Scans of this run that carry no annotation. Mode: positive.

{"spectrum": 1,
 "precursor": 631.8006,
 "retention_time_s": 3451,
 "peakList": [[175.133,100],[233.175,40],[157.122,34],[227.200,30],[228.204,22],[501.351,13],[176.136,12],[133.086,10],[159.138,10],[149.023,7]]}

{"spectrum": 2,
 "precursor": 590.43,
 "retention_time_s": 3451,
 "peakList": [[175.133,100],[290.284,73],[195.123,63],[283.263,44],[239.106,38],[227.200,38],[233.174,37],[278.284,24],[240.110,20],[276.269,18]]}

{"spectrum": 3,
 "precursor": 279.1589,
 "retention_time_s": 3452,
 "peakList": [[149.023,100],[57.071,18],[179.000,17],[117.946,11],[219.047,10],[141.000,9],[150.026,9],[136.953,9],[160.989,9],[118.943,8]]}

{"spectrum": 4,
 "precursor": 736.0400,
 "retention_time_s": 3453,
 "peakList": [[184.073,100],[117.091,22],[115.076,15],[551.328,13],[175.133,8],[185.077,8],[607.391,7],[125.000,6],[552.331,4],[157.122,4]]}

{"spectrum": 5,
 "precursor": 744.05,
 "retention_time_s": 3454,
 "peakList": [[233.174,100],[223.063,82],[299.061,74],[307.263,49],[225.042,46],[239.095,45],[227.200,43],[685.435,42],[355.069,38],[359.028,35]]}

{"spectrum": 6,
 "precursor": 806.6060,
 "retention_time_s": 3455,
 "peakList": [[184.073,100],[92.038,17],[86.097,13],[598.608,5],[257.082,5],[502.958,5],[288.879,5],[87.101,4]]}

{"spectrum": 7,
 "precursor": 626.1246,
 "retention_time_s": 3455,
 "peakList": [[515.364,100],[227.200,68],[513.349,38],[175.133,33],[516.367,29],[459.302,22],[514.354,18],[157.122,14],[294.279,14],[457.285,11]]}

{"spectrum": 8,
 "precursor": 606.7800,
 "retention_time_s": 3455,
 "peakList": [[239.107,100],[175.133,94],[157.122,47],[233.175,35],[240.110,29],[133.086,10],[241.124,9],[447.292,9],[291.216,9],[505.333,8]]}

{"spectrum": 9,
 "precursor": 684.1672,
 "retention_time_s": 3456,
 "peakList": [[446.384,100],[177.164,81],[460.400,73],[361.273,62],[259.242,61],[189.164,35],[359.028,33],[447.387,32],[553.335,27],[175.133,23]]}

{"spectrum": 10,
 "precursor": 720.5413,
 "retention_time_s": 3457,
 "peakList": [[184.073,100],[175.133,43],[233.175,21],[157.122,16],[551.328,14],[607.391,10],[679.458,8],[563.377,8],[621.417,7],[505.335,7]]}

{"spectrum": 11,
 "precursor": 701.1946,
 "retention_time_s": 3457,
 "peakList": [[461.403,100],[460.399,88],[699.632,70],[175.133,31],[462.406,23],[698.629,17],[233.175,16],[447.387,11],[157.122,11],[446.384,9]]}

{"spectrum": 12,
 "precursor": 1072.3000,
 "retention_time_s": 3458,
 "peakList": [[551.328,100],[607.391,73],[552.331,44],[608.394,38],[663.453,25],[495.265,24],[149.023,16],[664.457,16],[285.009,14],[359.028,14]]}

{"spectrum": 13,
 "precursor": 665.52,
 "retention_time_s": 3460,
 "peakList": [[551.328,100],[552.332,52],[495.266,29],[607.391,28],[608.394,17],[496.269,13],[553.335,13],[439.202,6],[361.273,5],[609.397,5]]}

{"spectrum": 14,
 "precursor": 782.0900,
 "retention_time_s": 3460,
 "peakList": [[184.073,100],[175.133,22],[233.175,10],[621.418,6],[447.293,6],[679.460,5],[505.334,5],[737.504,5],[307.263,5],[563.378,5]]}

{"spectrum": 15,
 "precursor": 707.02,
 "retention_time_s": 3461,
 "peakList": [[184.073,100],[175.133,35],[233.174,15],[157.122,15],[565.517,12],[551.326,9],[193.158,9],[185.076,7],[227.200,7],[607.388,7]]}

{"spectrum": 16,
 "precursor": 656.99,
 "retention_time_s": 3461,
 "peakList": [[175.133,100],[227.200,61],[233.175,43],[157.122,42],[176.136,10],[228.204,9],[159.138,9],[447.294,8],[291.217,8],[307.263,8]]}

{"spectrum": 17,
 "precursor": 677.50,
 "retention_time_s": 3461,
 "peakList": [[233.175,100],[605.376,69],[549.313,54],[606.380,29],[307.263,22],[550.316,19],[291.213,18],[309.227,16],[621.416,16],[367.270,15]]}

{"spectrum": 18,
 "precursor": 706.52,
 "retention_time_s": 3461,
 "peakList": [[184.073,100],[175.133,35],[551.328,18],[233.174,14],[157.122,14],[607.391,13],[565.517,11],[563.502,10],[168.078,7],[227.200,7]]}

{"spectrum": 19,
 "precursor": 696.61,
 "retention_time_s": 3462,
 "peakList": [[460.399,100],[446.384,50],[696.613,32],[472.399,16],[447.387,14],[175.133,8],[473.403,5],[233.175,4],[157.122,3],[144.102,3]]}

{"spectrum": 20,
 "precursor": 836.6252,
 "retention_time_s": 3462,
 "peakList": [[234.089,100],[236.104,91],[175.133,73],[685.435,61],[233.175,42],[686.438,39],[184.073,35],[307.263,18],[679.459,17],[737.501,16]]}

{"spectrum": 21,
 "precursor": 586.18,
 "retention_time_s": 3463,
 "peakList": [[239.106,100],[227.200,26],[240.110,14],[241.122,12],[175.133,8],[228.204,5],[299.257,4],[313.273,4],[157.122,4],[233.174,3]]}

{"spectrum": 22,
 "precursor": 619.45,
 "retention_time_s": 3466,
 "peakList": [[175.133,100],[233.174,47],[365.316,21],[291.216,12],[176.136,11],[379.332,11],[447.293,11],[309.227,8],[505.333,7],[563.376,7]]}

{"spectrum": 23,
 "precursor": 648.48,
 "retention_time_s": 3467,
 "peakList": [[259.241,100],[175.133,73],[389.268,72],[361.272,57],[239.106,50],[135.116,48],[157.123,41],[299.258,34],[177.164,31],[260.244,24]]}

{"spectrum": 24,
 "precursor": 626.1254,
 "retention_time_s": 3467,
 "peakList": [[227.200,100],[515.364,63],[175.133,40],[513.349,37],[280.263,22],[459.302,21],[294.279,19],[516.368,19],[266.248,19],[157.122,18]]}

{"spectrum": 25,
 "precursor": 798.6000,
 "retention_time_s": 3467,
 "peakList": [[196.073,100],[184.073,19],[175.133,16],[222.089,11],[233.174,9],[796.546,7],[197.077,6],[167.034,5],[227.200,4],[795.542,4]]}

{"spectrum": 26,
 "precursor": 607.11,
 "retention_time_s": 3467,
 "peakList": [[239.108,100],[175.133,96],[240.110,39],[157.122,39],[233.175,33],[225.042,15],[241.118,12],[176.136,9],[447.294,9],[290.284,8]]}

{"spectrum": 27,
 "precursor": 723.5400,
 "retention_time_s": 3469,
 "peakList": [[175.133,100],[184.073,76],[486.378,59],[474.378,52],[495.266,49],[157.122,47],[233.174,46],[236.149,42],[297.258,28],[468.368,27]]}

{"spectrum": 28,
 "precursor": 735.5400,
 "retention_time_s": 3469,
 "peakList": [[184.073,100],[185.077,12],[486.379,6],[175.133,6],[233.175,3],[468.367,3],[157.122,2],[186.077,2],[236.149,2],[487.381,2]]}

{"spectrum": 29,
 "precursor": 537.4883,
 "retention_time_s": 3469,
 "peakList": [[59.050,100],[95.086,18],[87.045,18],[71.086,17],[57.071,17],[57.034,16],[81.070,16],[69.071,13],[117.091,13],[109.102,12]]}

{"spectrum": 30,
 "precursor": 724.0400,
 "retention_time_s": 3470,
 "peakList": [[175.133,100],[474.378,84],[488.394,66],[236.149,60],[486.378,50],[184.073,47],[233.174,40],[157.122,39],[456.367,39],[495.265,35]]}

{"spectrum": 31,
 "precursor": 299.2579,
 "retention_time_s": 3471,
 "peakList": [[89.060,100],[57.071,87],[71.086,67],[95.086,50],[85.102,44],[133.086,39],[69.071,38],[81.070,34],[83.086,28],[109.102,25]]}

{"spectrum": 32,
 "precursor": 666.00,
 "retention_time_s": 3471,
 "peakList": [[551.328,100],[552.332,75],[495.266,74],[361.273,65],[496.269,46],[259.242,44],[439.203,28],[607.391,26],[608.394,25],[553.334,18]]}

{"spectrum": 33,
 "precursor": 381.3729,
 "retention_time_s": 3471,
 "peakList": [[57.071,100],[71.086,90],[69.071,73],[83.086,65],[97.102,58],[85.102,56],[95.086,52],[81.071,48],[135.117,40],[121.101,35]]}

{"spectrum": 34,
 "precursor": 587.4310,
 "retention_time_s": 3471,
 "peakList": [[239.106,100],[299.258,25],[175.133,20],[240.110,19],[313.274,19],[227.201,15],[241.122,12],[228.204,11],[523.471,10],[157.122,10]]}

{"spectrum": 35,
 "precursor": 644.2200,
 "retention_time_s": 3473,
 "peakList": [[175.133,100],[233.175,44],[157.122,40],[515.364,16],[513.349,16],[447.293,16],[621.418,14],[563.377,13],[505.334,13],[291.216,10]]}

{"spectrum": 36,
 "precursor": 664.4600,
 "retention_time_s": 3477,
 "peakList": [[495.265,100],[551.328,75],[361.273,66],[259.242,44],[496.269,41],[439.203,39],[552.331,35],[607.390,19],[175.133,19],[177.164,18]]}

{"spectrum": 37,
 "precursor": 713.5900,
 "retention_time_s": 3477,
 "peakList": [[255.232,100],[309.278,86],[473.404,26],[259.242,19],[361.274,19],[310.283,17],[711.630,17],[175.133,16],[256.235,15],[472.401,13]]}

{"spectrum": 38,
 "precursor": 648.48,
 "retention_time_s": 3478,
 "peakList": [[259.242,100],[175.133,71],[135.117,55],[389.268,50],[361.273,46],[177.164,35],[157.122,30],[260.245,27],[233.174,24],[269.226,21]]}

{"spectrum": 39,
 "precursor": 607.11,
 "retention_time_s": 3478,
 "peakList": [[239.095,100],[225.043,94],[299.061,46],[175.133,32],[167.055,31],[149.045,27],[221.084,22],[240.095,18],[226.043,17],[157.122,16]]}

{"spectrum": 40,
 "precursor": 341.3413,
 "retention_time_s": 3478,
 "peakList": [[57.071,100],[71.086,75],[85.102,41],[89.060,35],[69.071,30],[103.076,24],[83.086,24],[95.086,18],[97.102,17],[81.070,13]]}

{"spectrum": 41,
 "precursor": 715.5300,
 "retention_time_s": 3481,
 "peakList": [[255.231,100],[309.278,79],[227.200,26],[175.133,24],[310.281,23],[256.235,23],[168.078,14],[233.174,12],[157.122,10],[713.617,8]]}

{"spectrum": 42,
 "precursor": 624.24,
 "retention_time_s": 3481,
 "peakList": [[239.095,100],[225.043,76],[299.061,44],[167.055,27],[149.045,19],[240.095,19],[221.084,17],[175.133,15],[513.351,14],[300.063,13]]}

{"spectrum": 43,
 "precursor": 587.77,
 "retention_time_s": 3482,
 "peakList": [[313.273,100],[314.276,23],[299.259,21],[551.505,16],[523.471,11],[552.508,9],[313.238,5],[137.133,4],[489.663,3],[239.106,3]]}

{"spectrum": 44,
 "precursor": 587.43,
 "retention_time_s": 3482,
 "peakList": [[313.273,100],[314.277,24],[551.503,16],[175.133,10],[552.507,7],[227.200,6],[257.247,5],[123.117,4],[228.204,4],[157.122,4]]}

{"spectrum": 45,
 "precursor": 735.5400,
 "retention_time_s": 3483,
 "peakList": [[184.073,100],[175.133,10],[285.278,8],[185.076,8],[233.174,5],[313.273,5],[157.122,4],[227.200,3],[486.378,3],[307.263,2]]}

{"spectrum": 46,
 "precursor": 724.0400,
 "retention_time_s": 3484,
 "peakList": [[175.133,100],[486.378,56],[474.379,48],[299.258,47],[233.174,45],[184.073,43],[313.273,40],[236.149,38],[157.122,35],[495.266,31]]}

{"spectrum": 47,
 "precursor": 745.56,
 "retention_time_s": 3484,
 "peakList": [[184.073,100],[603.534,21],[604.538,12],[265.252,6],[175.133,5],[185.077,5],[168.078,4],[339.289,3],[605.542,3],[308.295,3]]}

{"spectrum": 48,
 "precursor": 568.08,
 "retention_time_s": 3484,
 "peakList": [[313.273,100],[278.284,51],[279.287,13],[314.276,12],[551.503,11],[227.200,9],[123.117,8],[296.294,6],[257.247,6],[266.284,6]]}

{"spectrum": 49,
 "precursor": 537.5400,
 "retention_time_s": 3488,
 "peakList": [[282.278,100],[299.062,26],[281.295,23],[283.282,20],[299.305,12],[167.056,8],[300.062,7],[117.091,4],[123.117,4],[359.027,3]]}

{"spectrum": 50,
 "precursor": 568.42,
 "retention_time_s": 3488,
 "peakList": [[313.273,100],[278.284,62],[279.287,17],[314.277,17],[227.200,12],[551.503,10],[296.295,8],[123.117,7],[175.133,7],[266.284,6]]}

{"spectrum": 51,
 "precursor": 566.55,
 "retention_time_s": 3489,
 "peakList": [[278.284,100],[279.287,22],[296.294,14],[266.284,13],[227.200,9],[290.284,9],[299.257,5],[175.133,5],[297.298,3],[133.086,3]]}

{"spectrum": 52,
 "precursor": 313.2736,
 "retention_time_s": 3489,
 "peakList": [[57.071,100],[71.086,82],[95.086,70],[85.102,53],[81.070,48],[83.086,46],[109.102,46],[69.071,45],[57.034,34],[313.273,28]]}

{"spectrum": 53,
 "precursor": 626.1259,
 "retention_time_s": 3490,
 "peakList": [[227.200,100],[515.365,62],[175.133,29],[239.095,23],[225.043,22],[516.368,18],[459.302,18],[157.122,13],[233.175,12],[299.061,12]]}

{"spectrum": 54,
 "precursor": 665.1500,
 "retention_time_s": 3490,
 "peakList": [[495.266,100],[361.273,67],[259.242,53],[496.269,44],[439.203,40],[551.328,38],[177.164,22],[552.332,19],[175.133,17],[362.277,16]]}

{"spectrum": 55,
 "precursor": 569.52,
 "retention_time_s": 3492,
 "peakList": [[313.273,100],[314.277,25],[279.287,19],[227.200,18],[278.284,18],[175.133,12],[299.258,11],[551.502,10],[123.117,10],[535.472,8]]}

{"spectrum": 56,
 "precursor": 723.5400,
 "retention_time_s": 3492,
 "peakList": [[175.133,100],[184.073,82],[486.377,56],[233.174,44],[157.122,43],[495.266,40],[474.378,37],[236.149,36],[297.257,31],[223.063,30]]}

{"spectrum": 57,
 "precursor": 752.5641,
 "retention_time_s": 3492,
 "peakList": [[184.073,100],[117.091,45],[115.076,32],[185.077,24],[175.133,19],[186.078,13],[157.122,10],[108.086,8],[233.174,7],[125.000,7]]}

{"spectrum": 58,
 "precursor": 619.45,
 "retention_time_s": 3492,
 "peakList": [[175.133,100],[233.174,44],[283.263,19],[176.136,11],[280.104,10],[447.292,10],[279.101,9],[367.270,9],[291.214,9],[309.227,8]]}

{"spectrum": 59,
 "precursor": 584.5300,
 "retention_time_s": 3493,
 "peakList": [[313.273,100],[227.200,63],[551.503,20],[299.258,11],[228.204,10],[175.133,9],[292.299,8],[549.488,6],[123.117,5],[278.284,5]]}

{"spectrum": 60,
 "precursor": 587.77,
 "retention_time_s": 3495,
 "peakList": [[313.273,100],[314.277,28],[175.133,24],[551.503,19],[157.122,14],[233.174,9],[227.200,8],[228.204,8],[552.507,7],[123.117,6]]}

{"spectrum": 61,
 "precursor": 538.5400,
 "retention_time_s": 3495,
 "peakList": [[282.278,100],[284.258,34],[283.282,25],[281.295,24],[227.200,12],[299.305,11],[522.524,9],[300.307,3],[284.288,3],[123.117,3]]}

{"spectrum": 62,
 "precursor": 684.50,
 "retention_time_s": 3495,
 "peakList": [[460.399,100],[461.403,30],[259.242,22],[361.273,18],[177.164,17],[175.133,9],[189.164,8],[363.288,6],[260.245,6],[362.276,5]]}

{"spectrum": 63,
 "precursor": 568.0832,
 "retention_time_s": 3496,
 "peakList": [[278.284,100],[313.273,45],[279.287,26],[227.200,20],[296.295,14],[266.284,12],[299.258,11],[175.133,11],[314.277,7],[157.122,7]]}

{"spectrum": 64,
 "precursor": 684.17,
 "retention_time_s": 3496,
 "peakList": [[460.399,100],[461.403,27],[259.242,16],[177.164,15],[361.273,13],[175.133,6],[189.164,5],[363.288,5],[362.276,4],[260.245,4]]}

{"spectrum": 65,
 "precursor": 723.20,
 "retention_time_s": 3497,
 "peakList": [[175.133,100],[184.073,72],[233.174,52],[299.257,49],[537.488,46],[157.122,39],[495.267,33],[486.378,26],[313.273,26],[236.149,26]]}

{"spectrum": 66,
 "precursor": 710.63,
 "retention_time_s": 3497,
 "peakList": [[472.400,100],[710.633,50],[473.403,31],[460.402,13],[474.415,13],[175.133,8],[474.379,8],[456.368,7],[236.149,6],[233.175,4]]}

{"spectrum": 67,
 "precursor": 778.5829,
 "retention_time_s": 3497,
 "peakList": [[184.073,100],[175.133,19],[233.174,11],[185.077,9],[227.200,5],[307.263,4],[737.503,4],[621.418,4],[168.078,3],[679.459,3]]}

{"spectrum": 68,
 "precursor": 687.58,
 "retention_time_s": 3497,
 "peakList": [[461.403,100],[460.399,60],[685.616,56],[175.133,26],[462.406,24],[227.200,24],[311.294,21],[255.232,15],[283.263,14],[233.175,13]]}

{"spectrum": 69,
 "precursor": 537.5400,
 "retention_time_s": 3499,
 "peakList": [[282.278,100],[283.282,22],[281.295,20],[299.305,12],[299.061,11],[137.133,6],[123.117,5],[300.062,2],[310.310,2],[344.976,2]]}

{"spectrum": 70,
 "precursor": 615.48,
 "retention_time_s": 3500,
 "peakList": [[279.101,100],[280.104,19],[335.164,13],[175.133,4],[227.143,4],[336.168,3],[299.256,3],[313.272,3],[227.199,3],[283.204,3]]}

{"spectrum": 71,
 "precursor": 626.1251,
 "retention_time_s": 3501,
 "peakList": [[227.200,100],[515.365,82],[175.133,35],[516.368,24],[459.302,23],[569.412,19],[157.122,16],[233.174,15],[513.349,14],[280.263,14]]}

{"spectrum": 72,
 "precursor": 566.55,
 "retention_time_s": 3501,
 "peakList": [[278.284,100],[279.287,23],[296.294,13],[227.200,12],[266.284,12],[299.258,8],[290.284,8],[175.133,7],[264.268,4],[157.122,3]]}

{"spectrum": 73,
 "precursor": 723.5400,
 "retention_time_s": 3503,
 "peakList": [[175.133,100],[184.073,99],[474.379,87],[236.149,49],[233.175,45],[223.064,43],[486.376,40],[157.122,39],[495.266,30],[225.043,28]]}

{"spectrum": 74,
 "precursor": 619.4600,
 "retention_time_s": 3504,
 "peakList": [[175.133,100],[233.174,46],[280.105,38],[279.101,25],[281.108,20],[291.216,11],[311.293,11],[176.136,10],[523.471,10],[363.300,9]]}

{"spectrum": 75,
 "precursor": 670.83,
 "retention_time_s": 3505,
 "peakList": [[227.200,100],[175.133,42],[233.174,21],[364.292,20],[363.289,19],[157.122,17],[259.242,10],[260.245,10],[359.028,9],[541.380,8]]}

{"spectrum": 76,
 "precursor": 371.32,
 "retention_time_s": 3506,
 "peakList": [[285.009,100],[91.058,41],[286.009,27],[355.069,17],[287.007,16],[268.977,11],[299.061,9],[129.055,6],[356.070,6],[111.044,4]]}

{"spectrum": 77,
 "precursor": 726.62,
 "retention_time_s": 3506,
 "peakList": [[488.394,100],[726.623,94],[236.149,60],[474.379,57],[489.397,37],[470.383,33],[456.369,32],[175.133,21],[259.242,16],[724.604,14]]}

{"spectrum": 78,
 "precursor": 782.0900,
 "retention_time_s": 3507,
 "peakList": [[184.073,100],[175.133,90],[233.175,43],[679.461,27],[563.376,24],[737.503,23],[505.335,22],[447.292,21],[621.418,21],[495.264,18]]}

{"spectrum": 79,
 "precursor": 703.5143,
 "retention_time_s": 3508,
 "peakList": [[168.078,100],[175.133,77],[462.406,38],[701.639,35],[233.174,35],[227.200,31],[463.409,30],[157.122,30],[184.073,24],[311.294,23]]}

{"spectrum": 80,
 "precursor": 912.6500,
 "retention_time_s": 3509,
 "peakList": [[652.624,100],[314.305,86],[296.294,86],[653.627,49],[634.613,35],[278.284,32],[315.308,20],[635.615,19],[297.298,19],[279.264,12]]}

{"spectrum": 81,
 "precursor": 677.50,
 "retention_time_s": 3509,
 "peakList": [[233.174,100],[307.262,22],[291.214,21],[621.418,19],[423.325,18],[309.227,15],[563.381,15],[505.334,14],[299.061,14],[234.178,14]]}

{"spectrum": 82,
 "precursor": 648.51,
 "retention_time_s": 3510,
 "peakList": [[259.242,100],[135.117,58],[389.268,51],[361.273,44],[177.164,38],[648.508,37],[175.133,28],[260.245,24],[269.226,21],[391.283,19]]}

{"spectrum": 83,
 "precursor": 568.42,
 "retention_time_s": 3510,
 "peakList": [[278.284,100],[313.273,46],[279.287,27],[551.502,21],[227.200,16],[296.295,12],[266.284,12],[123.117,10],[552.507,9],[175.133,9]]}

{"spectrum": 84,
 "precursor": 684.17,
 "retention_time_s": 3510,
 "peakList": [[460.400,100],[259.242,36],[177.164,35],[461.403,29],[361.273,27],[189.164,15],[363.289,14],[175.133,10],[260.245,9],[362.276,8]]}

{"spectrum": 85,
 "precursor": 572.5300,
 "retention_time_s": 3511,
 "peakList": [[537.488,100],[299.258,61],[313.273,58],[538.493,43],[314.277,18],[300.261,16],[123.117,11],[137.133,5],[552.508,4],[313.238,4]]}

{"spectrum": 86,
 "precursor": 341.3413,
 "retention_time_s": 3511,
 "peakList": [[57.071,100],[71.086,82],[85.102,53],[89.060,38],[69.071,37],[83.086,32],[103.076,27],[95.086,24],[97.102,23],[81.071,21]]}

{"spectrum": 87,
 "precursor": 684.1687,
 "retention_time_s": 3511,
 "peakList": [[460.400,100],[259.242,37],[177.164,33],[461.403,30],[361.273,26],[189.164,14],[363.288,13],[260.245,9],[362.277,9],[175.133,9]]}

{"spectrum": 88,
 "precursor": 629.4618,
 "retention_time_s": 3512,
 "peakList": [[227.200,100],[175.133,41],[225.043,26],[233.175,20],[228.204,18],[223.064,14],[299.061,13],[442.034,9],[313.273,7],[279.101,7]]}

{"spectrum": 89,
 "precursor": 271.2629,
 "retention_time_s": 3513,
 "peakList": [[57.071,100],[71.086,84],[85.102,50],[121.065,45],[83.086,40],[69.071,38],[89.060,32],[95.086,32],[81.070,26],[109.102,23]]}

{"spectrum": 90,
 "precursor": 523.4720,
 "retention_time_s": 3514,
 "peakList": [[95.086,100],[57.071,79],[71.086,70],[81.071,64],[69.071,57],[85.102,49],[109.101,41],[83.086,37],[59.050,29],[67.055,27]]}

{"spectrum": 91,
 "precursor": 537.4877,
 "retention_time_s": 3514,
 "peakList": [[95.086,100],[59.050,83],[81.071,67],[57.071,65],[71.086,63],[109.102,59],[69.071,55],[83.086,46],[85.102,45],[97.102,32]]}

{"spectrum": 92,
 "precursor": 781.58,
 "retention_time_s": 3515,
 "peakList": [[184.073,100],[175.133,69],[233.175,29],[563.377,15],[307.262,15],[679.461,14],[227.200,14],[737.503,14],[621.420,12],[447.295,12]]}

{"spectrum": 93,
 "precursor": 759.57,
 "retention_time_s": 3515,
 "peakList": [[184.073,100],[299.061,24],[359.028,14],[300.062,7],[239.095,6],[167.055,6],[344.976,6],[225.043,6],[360.028,5],[175.133,5]]}

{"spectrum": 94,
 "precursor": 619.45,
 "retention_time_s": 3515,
 "peakList": [[175.133,100],[157.122,47],[233.174,34],[311.294,34],[225.043,28],[299.061,17],[223.064,14],[133.086,11],[159.138,11],[176.136,10]]}

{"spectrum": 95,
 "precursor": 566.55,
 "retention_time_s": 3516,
 "peakList": [[278.284,100],[279.287,22],[310.274,18],[227.200,15],[296.294,14],[266.284,12],[175.133,8],[299.258,8],[264.268,7],[548.541,4]]}

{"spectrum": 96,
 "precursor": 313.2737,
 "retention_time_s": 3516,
 "peakList": [[57.071,100],[71.086,75],[95.086,58],[85.102,46],[83.086,42],[69.071,41],[81.070,40],[109.101,36],[91.055,35],[313.273,28]]}

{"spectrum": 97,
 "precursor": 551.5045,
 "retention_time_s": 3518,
 "peakList": [[59.050,100],[95.086,81],[109.101,58],[81.070,57],[57.071,53],[83.086,48],[71.086,46],[69.071,40],[85.102,30],[67.055,27]]}

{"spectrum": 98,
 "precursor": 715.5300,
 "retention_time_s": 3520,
 "peakList": [[713.648,100],[461.402,80],[475.419,66],[460.399,65],[227.200,55],[474.415,54],[175.133,40],[168.078,34],[712.644,23],[233.175,19]]}

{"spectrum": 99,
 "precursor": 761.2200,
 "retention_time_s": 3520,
 "peakList": [[184.073,100],[299.061,47],[359.028,25],[300.062,25],[301.059,18],[360.028,17],[361.026,15],[239.095,13],[225.043,12],[344.975,10]]}

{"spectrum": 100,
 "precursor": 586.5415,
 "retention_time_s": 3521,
 "peakList": [[313.273,100],[95.086,89],[109.102,76],[59.050,73],[81.070,69],[57.071,52],[83.086,50],[71.086,48],[69.071,48],[97.102,39]]}

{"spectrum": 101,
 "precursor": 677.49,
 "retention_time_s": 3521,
 "peakList": [[175.133,100],[233.174,44],[157.122,42],[605.378,12],[225.042,12],[176.136,11],[307.263,10],[299.060,10],[505.336,10],[159.138,10]]}

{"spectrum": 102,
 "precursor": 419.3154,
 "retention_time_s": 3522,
 "peakList": [[149.023,100],[71.086,75],[57.071,48],[85.102,44],[95.086,24],[81.070,22],[130.159,22],[121.065,21],[89.060,21],[59.050,17]]}

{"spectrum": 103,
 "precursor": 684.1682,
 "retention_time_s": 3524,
 "peakList": [[460.400,100],[259.242,96],[177.164,79],[361.273,60],[363.288,54],[189.164,32],[461.403,30],[260.245,24],[362.277,19],[175.133,19]]}

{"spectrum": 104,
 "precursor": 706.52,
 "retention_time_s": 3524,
 "peakList": [[184.073,100],[175.133,53],[233.174,24],[168.078,24],[157.122,22],[227.200,14],[311.294,13],[307.263,10],[565.518,10],[577.381,9]]}

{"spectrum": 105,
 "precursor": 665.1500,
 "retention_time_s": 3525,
 "peakList": [[259.242,100],[495.266,83],[361.273,80],[363.289,53],[177.164,49],[496.269,36],[439.203,34],[189.164,22],[175.133,20],[362.276,18]]}

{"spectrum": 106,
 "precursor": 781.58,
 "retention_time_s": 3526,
 "peakList": [[184.073,100],[175.133,82],[233.175,35],[737.501,23],[621.418,22],[679.461,20],[447.292,20],[563.377,20],[505.335,17],[307.263,16]]}

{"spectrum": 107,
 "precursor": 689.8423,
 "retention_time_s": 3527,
 "peakList": [[175.133,100],[495.266,48],[233.174,44],[157.122,42],[462.373,39],[521.319,24],[551.330,24],[255.232,21],[184.073,20],[551.504,18]]}

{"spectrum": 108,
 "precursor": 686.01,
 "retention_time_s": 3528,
 "peakList": [[460.400,100],[259.242,83],[255.231,82],[177.164,81],[363.288,80],[309.278,73],[361.273,35],[189.164,34],[260.245,33],[461.404,31]]}

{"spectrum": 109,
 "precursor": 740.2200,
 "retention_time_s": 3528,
 "peakList": [[299.061,100],[359.028,45],[344.976,26],[300.062,19],[239.095,17],[167.055,16],[225.043,16],[285.009,13],[360.029,10],[281.050,8]]}

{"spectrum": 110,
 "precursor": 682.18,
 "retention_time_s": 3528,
 "peakList": [[259.242,100],[177.164,84],[361.273,74],[495.265,51],[189.164,34],[363.289,29],[460.401,21],[551.328,19],[496.268,18],[260.245,17]]}

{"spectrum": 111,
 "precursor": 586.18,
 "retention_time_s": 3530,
 "peakList": [[227.200,100],[313.273,99],[551.503,66],[175.133,32],[552.506,24],[299.257,24],[314.276,21],[228.204,21],[549.487,17],[157.122,14]]}

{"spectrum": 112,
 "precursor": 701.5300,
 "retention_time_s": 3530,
 "peakList": [[699.632,100],[475.418,87],[461.403,71],[474.415,70],[460.399,61],[175.133,45],[698.628,23],[476.421,22],[233.174,22],[462.406,19]]}

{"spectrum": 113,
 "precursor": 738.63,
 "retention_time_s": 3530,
 "peakList": [[299.061,100],[359.028,47],[738.623,29],[344.976,26],[488.394,25],[167.055,21],[239.095,18],[225.043,15],[236.149,13],[285.009,12]]}

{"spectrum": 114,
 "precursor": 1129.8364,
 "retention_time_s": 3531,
 "peakList": [[299.061,100],[175.133,94],[225.042,84],[359.028,65],[285.009,53],[278.284,52],[157.122,44],[355.070,41],[911.631,40],[239.095,36]]}

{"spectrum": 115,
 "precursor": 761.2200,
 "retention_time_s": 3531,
 "peakList": [[299.061,100],[184.073,54],[300.062,51],[359.028,48],[301.059,37],[360.028,37],[361.026,30],[239.095,26],[225.043,23],[167.055,21]]}

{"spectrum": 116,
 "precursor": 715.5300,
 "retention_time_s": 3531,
 "peakList": [[475.418,100],[474.415,84],[713.648,66],[476.421,23],[227.200,22],[712.644,15],[175.133,15],[461.403,7],[233.174,7],[157.122,6]]}

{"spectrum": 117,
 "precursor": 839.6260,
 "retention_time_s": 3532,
 "peakList": [[117.091,100],[175.133,59],[157.122,30],[233.175,24],[795.543,21],[737.498,19],[621.414,19],[679.460,17],[505.338,15],[563.376,14]]}

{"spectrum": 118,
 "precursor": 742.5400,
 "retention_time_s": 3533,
 "peakList": [[299.061,100],[359.028,38],[300.062,29],[344.975,23],[239.095,20],[167.055,17],[301.059,16],[225.043,16],[360.028,14],[285.009,12]]}

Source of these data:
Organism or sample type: Theonella swinhoei
Mass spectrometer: Q Exactive
Preparation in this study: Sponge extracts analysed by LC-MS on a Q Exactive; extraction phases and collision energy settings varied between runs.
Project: Theonella swinhoei (white chemotype)
Accession: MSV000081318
